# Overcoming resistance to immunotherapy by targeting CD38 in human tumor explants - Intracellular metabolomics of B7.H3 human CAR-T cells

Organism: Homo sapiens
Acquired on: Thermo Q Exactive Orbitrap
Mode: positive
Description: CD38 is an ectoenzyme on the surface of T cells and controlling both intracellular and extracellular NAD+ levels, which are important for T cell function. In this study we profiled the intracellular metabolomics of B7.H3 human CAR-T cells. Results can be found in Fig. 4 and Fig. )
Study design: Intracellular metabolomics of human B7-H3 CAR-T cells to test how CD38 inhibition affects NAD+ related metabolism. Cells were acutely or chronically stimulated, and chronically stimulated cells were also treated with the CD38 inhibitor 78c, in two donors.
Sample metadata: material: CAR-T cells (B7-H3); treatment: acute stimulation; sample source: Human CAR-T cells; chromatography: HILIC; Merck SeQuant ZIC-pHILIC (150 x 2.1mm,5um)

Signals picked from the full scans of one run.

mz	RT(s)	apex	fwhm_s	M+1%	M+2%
123.067	131	1.2e6	7	-	-
169.109	131	1.2e6	6	-	-
156.077	131	1.2e6	5	-	-
170.093	131	1.1e6	5	-	-
138.103	131	1.1e6	6	-	-
194.104	131	1.1e6	5	-	-
181.109	131	1.1e6	5	-	-
144.113	131	1.1e6	6	-	-
165.077	131	1.1e6	6	-	-
217.120	131	1.1e6	5	-	-
205.109	131	1.0e6	6	-	-
202.109	131	1.0e6	7	-	-
307.188	131	1.0e6	6	-	-
260.135	131	9.9e5	7	-	-
220.120	131	9.9e5	9	-	-
164.093	131	9.8e5	5	-	-
168.113	131	9.6e5	6	-	-
117.066	131	9.0e5	7	-	-
209.104	131	8.9e5	8	-	-
153.077	131	8.4e5	7	-	-
321.131	131	8.0e5	5	-	-
177.114	131	7.9e5	6	-	-
206.104	131	7.9e5	9	-	-
145.097	131	7.7e5	12	-	-
218.103	131	7.5e5	6	-	-
261.181	131	7.5e5	6	-	-
197.104	131	7.4e5	5	-	-
142.098	131	7.3e5	7	-	-
195.088	131	6.8e5	10	-	-
176.093	131	6.6e5	7	-	-
217.109	131	6.3e5	10	-	-
181.097	131	6.2e5	24	-	-
194.081	131	5.8e5	9	-	-
315.145	131	5.7e5	22	-	-
129.066	131	5.6e5	3	-	-
226.071	131	4.8e5	12	-	-
161.093	131	4.5e5	7	-	-
329.172	131	4.3e5	12	-	-
174.077	131	4.2e5	12	-	-
240.098	131	4.1e5	7	-	-
289.130	131	4.0e5	31	-	-
221.092	131	3.8e5	15	-	-
225.160	131	3.8e5	16	-	-
237.160	131	3.7e5	6	-	-
173.092	131	3.1e5	8	-	-
265.130	132	2.4e6	14	18	-
151.098	132	2.4e6	6	-	-
126.103	132	2.1e6	6	-	-
269.113	132	1.9e6	15	17	-
256.176	132	1.8e6	6	-	-
174.149	132	1.7e6	7	-	-
111.092	132	1.6e6	6	-	-
278.114	132	1.6e6	45	-	-
180.102	132	1.4e6	9	-	-
262.151	132	1.4e6	7	-	-
139.098	132	1.3e6	6	-	-
115.087	132	1.3e6	6	-	-
149.083	132	1.2e6	6	-	-
299.149	132	1.2e6	7	-	-
165.114	132	1.2e6	5	-	-
338.099	132	1.1e6	8	-	-
304.130	132	1.1e6	8	-	-
291.146	132	1.1e6	12	-	-
216.124	132	1.1e6	9	-	-
284.133	132	1.0e6	7	-	-
175.098	132	1.0e6	6	-	-
223.140	132	8.3e5	8	-	-
102.066	132	7.4e5	6	-	-
347.218	132	7.4e5	5	-	-
305.157	132	7.1e5	6	-	-
189.114	132	5.7e5	7	-	-
238.083	132	5.3e5	9	-	-
198.149	132	5.2e5	7	-	-
272.101	132	5.1e5	12	-	-
229.082	132	4.8e5	14	-	-
256.093	132	4.8e5	25	-	-
170.154	132	4.7e5	7	-	-
263.103	132	4.6e5	14	-	-
304.093	132	4.4e5	12	-	-
281.114	132	4.2e5	14	-	-
362.135	132	3.9e5	38	-	-
195.114	132	3.6e5	25	-	-
375.130	132	3.6e5	20	-	-
319.141	132	3.4e5	22	-	-
165.103	132	3.1e5	9	-	-
197.129	133	2.6e6	10	-	-
279.098	133	2.3e6	20	-	-
322.104	133	1.5e6	13	-	-
153.103	133	1.2e6	14	-	-
310.213	133	1.1e6	12	-	-
347.086	133	9.7e5	9	-	-
162.076	133	7.5e5	13	-	-
260.103	133	7.3e5	16	-	-
187.144	133	7.3e5	20	-	-
421.136	133	6.4e5	13	-	-
261.087	133	5.3e5	12	-	-
167.107	133	5.0e5	12	-	-
240.143	133	4.9e5	10	-	-
263.114	133	4.8e5	34	-	-
528.182	133	4.8e5	5	-	-
275.114	133	4.7e5	19	-	-
264.098	133	4.7e5	23	-	-
324.119	133	4.6e5	10	-	-
309.215	133	4.5e5	5	-	-
145.072	133	4.5e5	6	-	-
349.151	133	4.3e5	38	-	-
210.077	133	3.9e5	12	-	-
330.156	133	3.7e5	24	-	-
323.088	133	3.4e5	29	-	-
359.136	133	3.3e5	15	-	-
189.064	133	3.2e5	12	-	-
328.151	134	1.7e6	14	-	-
310.104	134	1.5e6	17	-	-
423.152	134	1.5e6	17	18	-
277.130	134	7.6e5	30	-	-
200.146	134	7.2e5	12	-	-
218.212	134	6.8e5	15	-	-
268.093	134	5.7e5	19	-	-
209.112	134	5.6e5	20	-	-
341.171	134	5.5e5	12	-	-
191.082	134	5.4e5	19	-	-
321.156	134	4.5e5	25	-	-
358.208	134	3.6e5	7	-	-
176.082	136	2.1e6	20	-	-
180.066	136	1.1e6	17	-	-
294.109	136	8.3e5	53	-	-
251.103	136	7.3e5	23	-	-
244.082	136	6.9e5	16	-	-
133.076	136	6.6e5	25	-	-
276.098	136	6.0e5	28	-	-
772.621	136	4.4e5	13	-	-
315.228	136	4.3e5	31	-	-
341.099	136	4.2e5	20	-	-
809.590	136	3.1e5	9	-	-
211.108	137	2.0e6	21	-	-
274.092	137	1.8e6	14	-	-
196.097	137	4.8e5	10	-	-
308.088	137	4.8e5	14	-	-
249.087	137	4.6e5	27	-	-
732.555	137	3.8e5	24	-	-
812.616	137	3.8e5	23	-	-
233.104	138	9.3e5	19	-	-
194.085	138	8.3e5	21	-	-
206.045	138	4.2e5	15	-	-
292.092	138	3.6e5	23	-	-
103.087	139	1.5e6	8	-	-
201.040	139	4.7e5	15	-	-
277.043	139	3.9e5	20	-	-
184.061	140	2.3e6	14	-	-
200.056	140	7.8e5	13	-	-
139.123	140	6.9e5	16	-	-
156.066	141	2.5e6	12	-	-
241.082	141	1.8e6	23	-	-
342.094	141	1.5e6	29	-	-
283.030	141	1.1e6	25	-	-
217.105	141	9.4e5	14	-	-
155.045	141	9.1e5	14	-	-
179.082	141	5.6e5	32	-	-
220.072	141	5.0e5	31	-	-
252.134	141	3.9e5	32	-	-
223.072	141	3.8e5	14	-	-
293.038	141	3.7e5	20	-	-
140.035	141	3.0e5	10	-	-
234.077	142	1.0e6	27	-	-
168.069	142	3.4e5	35	-	-
241.071	144	5.0e5	21	-	-
178.062	145	5.9e5	12	-	-
85.040	145	5.8e5	15	-	-
212.150	145	5.0e5	16	-	-
280.093	145	4.3e5	44	-	-
193.098	145	3.6e5	29	-	-
173.129	145	3.1e5	21	-	-
162.067	145	3.1e5	12	-	-
238.119	146	2.5e6	19	-	-
199.072	146	1.3e6	20	-	-
138.079	146	1.2e6	13	-	-
279.109	146	4.6e5	31	-	-
174.113	146	3.9e5	27	-	-
198.088	146	3.9e5	16	-	-
123.092	146	3.6e5	28	-	-
160.076	147	2.1e6	13	13	-
179.093	147	1.5e6	13	-	-
267.098	147	1.3e6	22	15	-
169.134	147	1.3e6	17	-	-
177.066	147	7.3e5	27	-	-
154.050	147	7.3e5	19	-	-
136.064	147	6.6e5	13	-	-
237.135	147	5.4e5	35	-	-
211.046	147	4.7e5	24	-	-
190.062	147	4.5e5	13	-	-
272.151	147	4.5e5	34	-	-
201.076	147	4.2e5	13	-	-
124.076	147	4.1e5	16	-	-
171.065	147	3.8e5	13	-	-
152.071	147	3.6e5	20	-	-
120.068	147	3.2e5	19	-	-
103.087	148	1.8e6	5	-	-
329.135	148	3.7e5	21	-	-
264.108	151	2.2e6	20	12	-
236.103	151	1.8e6	24	-	-
198.053	151	1.5e6	12	-	-
222.053	151	1.4e6	13	-	-
241.119	151	8.2e5	28	-	-
295.093	151	5.6e5	29	-	-
271.056	151	4.7e5	22	-	-
277.082	151	4.4e5	26	-	-
270.316	151	4.3e5	34	-	-
172.097	151	3.7e5	41	-	-
304.300	151	3.7e5	36	-	-
203.055	151	3.5e5	9	-	-
239.122	151	3.2e5	20	-	-
203.082	152	6.0e5	22	-	-
204.114	152	3.6e5	24	-	-
156.077	153	1.5e6	5	-	-
155.093	153	1.4e6	5	-	-
102.066	153	8.4e5	10	-	-
168.077	153	6.8e5	5	-	-
255.061	154	1.5e6	16	19	25
222.040	154	9.5e5	16	-	-
220.082	154	6.1e5	15	-	-
293.125	154	3.9e5	54	-	-
299.088	154	3.7e5	42	-	-
338.342	154	3.5e5	165	-	-
317.075	154	3.4e5	14	-	-
259.202	155	1.9e6	33	-	-
153.066	155	1.7e6	31	-	-
285.108	155	7.0e5	22	-	-
182.045	155	6.4e5	24	-	-
175.087	155	5.7e5	10	-	-
110.060	155	3.9e5	19	-	-
258.109	155	3.2e5	16	-	-
182.082	156	1.8e6	14	-	-
156.139	156	1.4e6	30	-	-
119.082	156	1.4e6	13	-	-
138.092	156	4.1e5	29	-	-
238.083	156	3.5e5	13	-	-
127.050	158	2.5e6	13	-	-
113.035	158	6.9e5	10	-	-
271.043	158	6.4e5	12	-	-
173.079	158	5.5e5	13	-	-
268.130	159	1.5e6	56	-	-
183.113	159	8.1e5	22	-	-
237.087	159	4.4e5	38	-	-
184.080	159	3.9e5	22	-	-
432.115	159	3.7e5	14	-	-
298.112	159	3.5e5	29	-	-
233.092	159	3.5e5	33	-	-
110.024	160	2.3e6	14	-	-
228.048	160	1.4e6	17	-	-
229.071	160	1.0e6	13	-	-
295.140	160	1.0e6	24	-	-
116.017	160	5.5e5	12	-	-
230.066	160	4.8e5	12	-	-
126.103	161	2.1e6	5	-	-
111.092	161	2.0e6	6	-	-
163.098	161	2.0e6	5	-	-
179.093	161	1.9e6	5	-	-
193.109	161	1.7e6	5	-	-
155.093	161	1.6e6	6	-	-
128.082	161	1.6e6	5	-	-
139.098	161	1.6e6	6	-	-
156.077	161	1.5e6	5	-	-
169.109	161	1.4e6	5	-	-
138.103	161	1.4e6	5	-	-
181.109	161	1.4e6	5	-	-
117.066	161	1.4e6	5	-	-
145.097	161	1.4e6	6	-	-
123.067	161	1.3e6	5	-	-
168.123	161	1.3e6	14	-	-
194.104	161	1.2e6	6	-	-
153.114	161	1.2e6	5	-	-
141.077	161	1.1e6	6	-	-
220.120	161	1.1e6	7	-	-
144.113	161	1.1e6	5	-	-
206.104	161	1.1e6	5	-	-
165.114	161	1.1e6	6	-	-
189.114	161	1.0e6	24	-	-
217.120	161	9.6e5	6	-	-
164.094	161	9.6e5	6	-	-
167.093	161	9.4e5	8	-	-
109.076	161	9.2e5	22	-	-
209.104	161	9.2e5	6	-	-
202.109	161	9.1e5	6	-	-
153.077	161	8.8e5	5	-	-
208.120	161	8.2e5	5	-	-
165.078	161	8.0e5	6	-	-
130.098	161	7.9e5	7	-	-
178.109	161	7.7e5	5	-	-
102.066	161	7.3e5	6	-	-
161.082	161	7.2e5	7	-	-
195.088	161	6.7e5	6	-	-
183.125	161	6.5e5	13	-	-
192.125	161	5.8e5	3	-	-
108.056	161	5.2e5	6	-	-
89.060	161	4.7e5	15	-	-
157.072	161	4.1e5	19	-	-
218.093	162	1.2e6	26	-	-
256.082	162	9.3e5	17	-	-
283.093	162	4.7e5	27	-	-
206.139	162	4.1e5	17	-	-
286.104	162	3.4e5	22	-	-
242.285	163	1.4e6	28	-	-
157.170	163	7.2e5	51	-	-
184.085	163	6.8e5	20	-	-
187.061	163	5.6e5	15	-	-
167.089	163	5.0e5	12	-	-
125.060	163	3.1e5	13	-	-
228.087	165	7.5e5	27	-	-
204.077	165	5.6e5	22	-	-
167.074	165	5.3e5	20	-	-
105.045	165	3.9e5	16	-	-
260.205	165	3.0e5	26	-	-
146.045	166	1.4e6	11	-	-
297.108	167	2.5e6	29	-	-
228.098	167	1.2e6	18	-	-
198.077	167	6.0e5	36	-	-
205.098	167	5.1e5	15	-	-
166.090	168	1.6e6	9	-	-
206.066	168	1.4e6	13	-	-
250.093	168	4.2e5	19	-	-
290.114	168	3.5e5	51	-	-
102.092	168	3.2e5	31	-	-
166.111	168	3.1e5	11	-	-
307.140	169	4.8e5	37	-	-
89.071	170	6.3e5	29	-	-
210.076	170	3.0e5	20	-	-
126.103	172	2.6e6	6	-	-
87.092	172	1.5e6	6	-	-
128.082	172	1.4e6	7	-	-
119.082	172	1.3e6	12	-	-
153.114	172	1.1e6	7	-	-
128.118	172	1.1e6	6	-	-
199.108	172	1.0e6	21	-	-
130.098	172	6.5e5	11	-	-
99.092	172	4.8e5	20	-	-
166.074	172	3.9e5	14	-	-
254.064	172	3.8e5	16	-	-
282.109	172	3.4e5	76	-	-
217.120	173	2.5e6	5	-	-
163.098	173	2.4e6	7	-	-
155.093	173	2.2e6	6	-	-
175.098	173	2.2e6	5	-	-
138.066	173	2.2e6	7	-	-
181.109	173	2.1e6	6	-	-
150.103	173	2.1e6	6	-	-
126.066	173	2.1e6	7	-	-
169.109	173	2.0e6	7	-	-
168.113	173	1.9e6	6	-	-
138.103	173	1.9e6	6	-	-
139.098	173	1.9e6	7	-	-
170.093	173	1.8e6	7	-	-
220.120	173	1.8e6	6	-	-
123.067	173	1.8e6	7	-	-
139.087	173	1.7e6	50	-	-
156.077	173	1.7e6	7	-	-
205.109	173	1.7e6	7	-	-
191.093	173	1.6e6	7	-	-
115.087	173	1.6e6	7	-	-
165.114	173	1.6e6	7	-	-
208.120	173	1.6e6	6	-	-
148.087	173	1.5e6	7	-	-
197.104	173	1.5e6	5	-	-
206.104	173	1.5e6	6	-	-
164.094	173	1.5e6	6	-	-
144.113	173	1.5e6	6	-	-
165.078	173	1.5e6	7	-	-
194.104	173	1.4e6	6	-	-
177.114	173	1.4e6	6	-	-
178.109	173	1.4e6	6	-	-
117.066	173	1.4e6	7	-	-
202.109	173	1.4e6	7	-	-
183.124	173	1.3e6	5	-	-
114.066	173	1.3e6	6	-	-
232.120	173	1.3e6	7	-	-
250.130	173	1.3e6	3	-	-
235.119	173	1.3e6	20	-	-
176.093	173	1.2e6	7	-	-
142.098	173	1.2e6	7	-	-
134.072	173	1.2e6	6	-	-
161.082	173	1.2e6	6	-	-
259.130	173	1.2e6	5	-	-
121.076	173	1.2e6	50	-	-
209.104	173	1.2e6	9	-	-
141.077	173	1.2e6	7	-	-
131.082	173	1.1e6	8	-	-
100.076	173	1.1e6	27	-	-
145.097	173	1.1e6	7	-	-
211.119	173	1.1e6	6	-	-
234.135	173	1.1e6	6	-	-
223.119	173	1.1e6	7	-	-
236.115	173	1.1e6	3	-	-
218.104	173	1.1e6	8	-	-
180.113	173	1.0e6	8	-	-
247.130	173	1.0e6	7	-	-
216.125	173	9.9e5	9	-	-
221.104	173	9.7e5	8	-	-
222.135	173	9.7e5	6	-	-
142.061	173	9.3e5	7	-	-
192.125	173	9.2e5	8	-	-
153.077	173	9.1e5	7	-	-
